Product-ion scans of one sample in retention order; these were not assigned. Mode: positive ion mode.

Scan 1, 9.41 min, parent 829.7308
ABUNDANT [over 33%]: 184.073 | LESS ABUNDANT [8 to 33%]: 650.582	774.579	775.525	775.583 | LOW ABUNDANCE [up to 8%]: 125.000	305.977	651.526	651.592	776.592

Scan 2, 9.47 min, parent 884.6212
ABUNDANT [over 33%]: 884.609 | LOW ABUNDANCE [up to 8%]: 147.103	184.075	283.018	284.007	605.550	627.533	723.530	823.666	881.723

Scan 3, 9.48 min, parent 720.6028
ABUNDANT [over 33%]: 184.073	540.477	664.468	665.476 | LESS ABUNDANT [8 to 33%]: 86.096	146.981	185.077	541.481 | LOW ABUNDANCE [up to 8%]: 89.059	542.481

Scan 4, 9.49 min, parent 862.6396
ABUNDANT [over 33%]: 264.269	520.508	521.513 | LESS ABUNDANT [8 to 33%]: 265.273	502.497	522.517	844.616	845.620 | LOW ABUNDANCE [up to 8%]: 605.551	860.613

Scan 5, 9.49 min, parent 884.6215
ABUNDANT [over 33%]: 184.070	283.019 | LESS ABUNDANT [8 to 33%]: 185.074	283.999	305.991	605.554	606.544	628.542	723.537	743.573

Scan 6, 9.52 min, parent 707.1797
ABUNDANT [over 33%]: 184.073	707.169 | LESS ABUNDANT [8 to 33%]: 185.076	186.078 | LOW ABUNDANCE [up to 8%]: 86.097	223.062	285.009	356.069	357.067	360.026

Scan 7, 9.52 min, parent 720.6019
ABUNDANT [over 33%]: 184.073	540.476	664.469 | LESS ABUNDANT [8 to 33%]: 541.476	665.477 | LOW ABUNDANCE [up to 8%]: 86.095	103.077	146.981	538.520	666.466

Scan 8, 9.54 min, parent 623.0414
ABUNDANT [over 33%]: 540.005	623.033 | LESS ABUNDANT [8 to 33%]: 393.973	455.988	475.992	477.990	541.004	558.017 | LOW ABUNDANCE [up to 8%]: 331.953	415.975

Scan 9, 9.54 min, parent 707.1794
ABUNDANT [over 33%]: 184.073	707.172 | LESS ABUNDANT [8 to 33%]: 185.076	186.078 | LOW ABUNDANCE [up to 8%]: 193.078	224.067	315.187	355.067	357.069	360.036

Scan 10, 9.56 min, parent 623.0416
ABUNDANT [over 33%]: 477.987	540.007	558.015 | LESS ABUNDANT [8 to 33%]: 289.943	393.970	413.979	415.974	455.986	475.994	541.007

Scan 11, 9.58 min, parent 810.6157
ABUNDANT [over 33%]: 184.073 | LOW ABUNDANCE [up to 8%]: 185.077	807.634	808.585	808.638

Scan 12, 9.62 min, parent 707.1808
ABUNDANT [over 33%]: 184.073	185.076 | LESS ABUNDANT [8 to 33%]: 186.080 | LOW ABUNDANCE [up to 8%]: 89.058	124.999	164.928	565.544	690.361	703.562	704.569

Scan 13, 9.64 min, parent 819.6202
ABUNDANT [over 33%]: 184.073 | LESS ABUNDANT [8 to 33%]: 185.075	815.697	816.701 | LOW ABUNDANCE [up to 8%]: 186.080	759.528	816.630	817.576	817.700	819.609

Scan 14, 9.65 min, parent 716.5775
ABUNDANT [over 33%]: 184.072	264.268	518.495 | LESS ABUNDANT [8 to 33%]: 185.081	265.273	282.278	506.488	519.501	536.504	537.499

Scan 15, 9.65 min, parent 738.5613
ABUNDANT [over 33%]: 738.552 | LESS ABUNDANT [8 to 33%]: 164.915	184.073 | LOW ABUNDANCE [up to 8%]: 89.062	101.093	123.041	133.083	147.104	335.165	683.502

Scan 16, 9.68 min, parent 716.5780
ABUNDANT [over 33%]: 184.073	264.269	265.272 | LESS ABUNDANT [8 to 33%]: 252.267	282.275	506.489	507.495	518.492	519.498	536.502

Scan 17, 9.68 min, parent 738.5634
ABUNDANT [over 33%]: 184.071 | LESS ABUNDANT [8 to 33%]: 101.061	103.074	239.118	456.530

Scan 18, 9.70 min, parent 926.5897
ABUNDANT [over 33%]: 623.503	624.508 | LESS ABUNDANT [8 to 33%]: 625.510	842.529	843.544 | LOW ABUNDANCE [up to 8%]: 304.080	305.992	891.561	923.607	926.582

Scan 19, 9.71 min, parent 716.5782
ABUNDANT [over 33%]: 184.073 | LESS ABUNDANT [8 to 33%]: 197.077	264.267	265.274	385.280 | LOW ABUNDANCE [up to 8%]: 133.098	282.276	287.165	515.446	536.500

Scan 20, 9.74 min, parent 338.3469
ABUNDANT [over 33%]: 69.070	81.071	83.086	93.070	95.086	97.101	107.085	114.091	121.100	135.117

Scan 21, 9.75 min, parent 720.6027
ABUNDANT [over 33%]: 184.073	540.478 | LESS ABUNDANT [8 to 33%]: 541.476	664.472 | LOW ABUNDANCE [up to 8%]: 140.071	146.980	213.111	386.279	482.367	665.469

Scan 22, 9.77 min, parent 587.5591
ABUNDANT [over 33%]: 184.886	197.088	251.122	299.132	329.161	529.456	558.014

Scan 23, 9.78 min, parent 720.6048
ABUNDANT [over 33%]: 184.073	664.466 | LESS ABUNDANT [8 to 33%]: 540.478	541.479	720.594 | LOW ABUNDANCE [up to 8%]: 86.095	165.104	219.167	385.274	665.477

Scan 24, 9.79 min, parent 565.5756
ABUNDANT [over 33%]: 282.279	310.309	311.315 | LESS ABUNDANT [8 to 33%]: 281.295	283.280	299.306	300.309	309.327	327.336	328.344

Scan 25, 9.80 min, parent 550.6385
ABUNDANT [over 33%]: 179.073	235.093	237.111	298.345

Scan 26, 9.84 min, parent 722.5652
ABUNDANT [over 33%]: 184.073	722.555 | LESS ABUNDANT [8 to 33%]: 540.478	664.464 | LOW ABUNDANCE [up to 8%]: 86.097	133.089	185.075	541.490	665.468	720.609

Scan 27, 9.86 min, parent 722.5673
ABUNDANT [over 33%]: 184.072 | LESS ABUNDANT [8 to 33%]: 540.474	664.472	665.476 | LOW ABUNDANCE [up to 8%]: 86.095	185.078	541.481	666.469	685.441	686.440

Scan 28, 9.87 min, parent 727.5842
ABUNDANT [over 33%]: 184.072 | LESS ABUNDANT [8 to 33%]: 185.075	540.473	541.483	665.466	685.436	723.553	724.551 | LOW ABUNDANCE [up to 8%]: 227.124	284.819

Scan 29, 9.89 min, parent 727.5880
ABUNDANT [over 33%]: 184.074 | LESS ABUNDANT [8 to 33%]: 146.982	541.475	664.467	665.477	685.435	724.547 | LOW ABUNDANCE [up to 8%]: 86.096	250.175	540.472

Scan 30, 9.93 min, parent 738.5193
ABUNDANT [over 33%]: 313.275	597.489	598.492 | LESS ABUNDANT [8 to 33%]: 95.085	328.265	599.494 | LOW ABUNDANCE [up to 8%]: 117.069	147.117	184.074	314.276

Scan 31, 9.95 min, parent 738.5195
ABUNDANT [over 33%]: 597.488	598.490 | LESS ABUNDANT [8 to 33%]: 313.275	599.492 | LOW ABUNDANCE [up to 8%]: 95.087	119.085	121.099	201.165	314.280	600.500

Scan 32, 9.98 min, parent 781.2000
ABUNDANT [over 33%]: 184.073	781.189 | LESS ABUNDANT [8 to 33%]: 355.070 | LOW ABUNDANCE [up to 8%]: 133.085	223.063	299.064	356.068	357.070	359.029	778.539

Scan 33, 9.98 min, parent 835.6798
ABUNDANT [over 33%]: 184.073 | LESS ABUNDANT [8 to 33%]: 652.594	774.577	776.595	777.595	833.655	835.668 | LOW ABUNDANCE [up to 8%]: 86.095	185.076	653.606

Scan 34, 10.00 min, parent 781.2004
ABUNDANT [over 33%]: 184.073 | LOW ABUNDANCE [up to 8%]: 123.042	185.075	299.058	355.067	356.065	357.074	430.093	778.542	779.544

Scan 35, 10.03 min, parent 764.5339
ABUNDANT [over 33%]: 184.073	623.504 | LESS ABUNDANT [8 to 33%]: 164.008	185.074	339.291	620.469	621.476	624.505	718.454	761.492

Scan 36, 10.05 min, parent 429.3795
ABUNDANT [over 33%]: 165.090	167.070 | LESS ABUNDANT [8 to 33%]: 109.101	149.097	151.074	163.109	177.090	191.105	205.121	219.137

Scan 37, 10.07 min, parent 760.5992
ABUNDANT [over 33%]: 184.073 | LESS ABUNDANT [8 to 33%]: 339.288	623.502	624.510 | LOW ABUNDANCE [up to 8%]: 164.008	453.338	620.471	621.487	717.440	718.448

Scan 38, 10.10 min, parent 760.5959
ABUNDANT [over 33%]: 184.072	623.503 | LESS ABUNDANT [8 to 33%]: 339.285	624.505	760.592 | LOW ABUNDANCE [up to 8%]: 185.078	619.474	620.472	622.496	758.570

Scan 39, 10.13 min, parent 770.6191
ABUNDANT [over 33%]: 184.073 | LESS ABUNDANT [8 to 33%]: 95.085	385.274	627.530	709.521	768.592 | LOW ABUNDANCE [up to 8%]: 123.041	341.303	386.277	628.543

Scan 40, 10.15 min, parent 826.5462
ABUNDANT [over 33%]: 184.073 | LESS ABUNDANT [8 to 33%]: 86.096	146.978	643.479	644.479	826.538 | LOW ABUNDANCE [up to 8%]: 159.136	185.076	823.608	824.651

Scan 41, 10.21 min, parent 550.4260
ABUNDANT [over 33%]: 119.085	121.100	131.085	133.102	145.103	157.101	159.116	171.117	173.131	197.130

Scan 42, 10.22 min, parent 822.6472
ABUNDANT [over 33%]: 184.072 | LESS ABUNDANT [8 to 33%]: 643.474	767.466 | LOW ABUNDANCE [up to 8%]: 146.981	263.242	639.520	659.462	764.517	818.588	819.627

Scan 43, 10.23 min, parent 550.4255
ABUNDANT [over 33%]: 105.070	119.085	121.101	133.101	145.100	159.114	173.132	183.116	199.149	209.132

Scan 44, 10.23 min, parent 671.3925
ABUNDANT [over 33%]: 671.383 | LESS ABUNDANT [8 to 33%]: 338.342 | LOW ABUNDANCE [up to 8%]: 109.101	124.076	128.105	184.079	184.890	221.119	381.187	669.343

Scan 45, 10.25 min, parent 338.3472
ABUNDANT [over 33%]: 69.070	81.070	83.086	93.069	95.086	97.100	100.075	107.086	121.101	135.117

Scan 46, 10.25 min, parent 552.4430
ABUNDANT [over 33%]: 550.628 | LESS ABUNDANT [8 to 33%]: 93.070	119.082	145.101	155.081	157.102	171.116	173.131	185.131	223.147

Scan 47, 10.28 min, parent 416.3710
ABUNDANT [over 33%]: 151.075 | LESS ABUNDANT [8 to 33%]: 150.069	152.081	191.107	416.366 | LOW ABUNDANCE [up to 8%]: 107.051	123.079	138.064	164.083	177.090

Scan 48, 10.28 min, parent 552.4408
ABUNDANT [over 33%]: 550.631 | LESS ABUNDANT [8 to 33%]: 119.087	121.100	173.133	209.131 | LOW ABUNDANCE [up to 8%]: 107.090	158.106	181.085	195.117	211.148

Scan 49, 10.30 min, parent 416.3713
ABUNDANT [over 33%]: 151.075 | LESS ABUNDANT [8 to 33%]: 150.067	152.080	191.107	416.367 | LOW ABUNDANCE [up to 8%]: 80.948	122.072	123.079	135.080	137.059

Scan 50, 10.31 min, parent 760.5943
ABUNDANT [over 33%]: 184.073 | LESS ABUNDANT [8 to 33%]: 185.074	623.496	624.502	758.566	760.602 | LOW ABUNDANCE [up to 8%]: 339.288	460.287	533.423	757.559

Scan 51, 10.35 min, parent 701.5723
ABUNDANT [over 33%]: 184.072	699.414 | LESS ABUNDANT [8 to 33%]: 185.075 | LOW ABUNDANCE [up to 8%]: 86.096	197.076	211.098	355.069	677.272	699.356	699.527

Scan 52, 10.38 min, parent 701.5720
ABUNDANT [over 33%]: 184.073	671.388 | LESS ABUNDANT [8 to 33%]: 185.076	223.065	672.381	699.409 | LOW ABUNDANCE [up to 8%]: 360.031	645.377	646.383	699.537

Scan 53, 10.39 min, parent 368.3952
ABUNDANT [over 33%]: 69.070	100.077	102.091	116.107	121.103	123.037	158.155	172.168	179.065	284.293

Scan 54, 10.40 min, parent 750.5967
ABUNDANT [over 33%]: 184.072	750.586 | LOW ABUNDANCE [up to 8%]: 123.042	195.100	361.237	429.254	461.346	668.637	748.531

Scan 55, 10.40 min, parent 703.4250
ABUNDANT [over 33%]: 184.074	671.384 | LESS ABUNDANT [8 to 33%]: 123.042	355.074	483.214	645.369	672.386	701.423	701.557 | LOW ABUNDANCE [up to 8%]: 481.244

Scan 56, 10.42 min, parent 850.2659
ABUNDANT [over 33%]: 355.070	356.073	371.100 | LESS ABUNDANT [8 to 33%]: 223.062	281.050	357.068	359.024	372.100	429.085	445.117

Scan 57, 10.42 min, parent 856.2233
ABUNDANT [over 33%]: 184.074	355.070	356.072	357.068	358.072	371.101	373.103	374.096	429.095	447.116

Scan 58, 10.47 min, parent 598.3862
ABUNDANT [over 33%]: 124.086 | LOW ABUNDANCE [up to 8%]: 125.091	195.098	209.078	299.059	311.295	337.125	363.173	364.166	595.292

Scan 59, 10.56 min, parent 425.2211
ABUNDANT [over 33%]: 165.091 | LESS ABUNDANT [8 to 33%]: 137.094	149.098	163.111	177.091	191.106	205.122	219.140 | LOW ABUNDANCE [up to 8%]: 135.079	175.109

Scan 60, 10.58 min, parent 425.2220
ABUNDANT [over 33%]: 165.091 | LESS ABUNDANT [8 to 33%]: 149.094	163.111	175.111	177.089	191.107	205.123 | LOW ABUNDANCE [up to 8%]: 137.093	219.139	232.150

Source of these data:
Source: Homo sapiens
Acquired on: maXis
Material: blood serum
Clinical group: inflammatory bowel disease
Dataset: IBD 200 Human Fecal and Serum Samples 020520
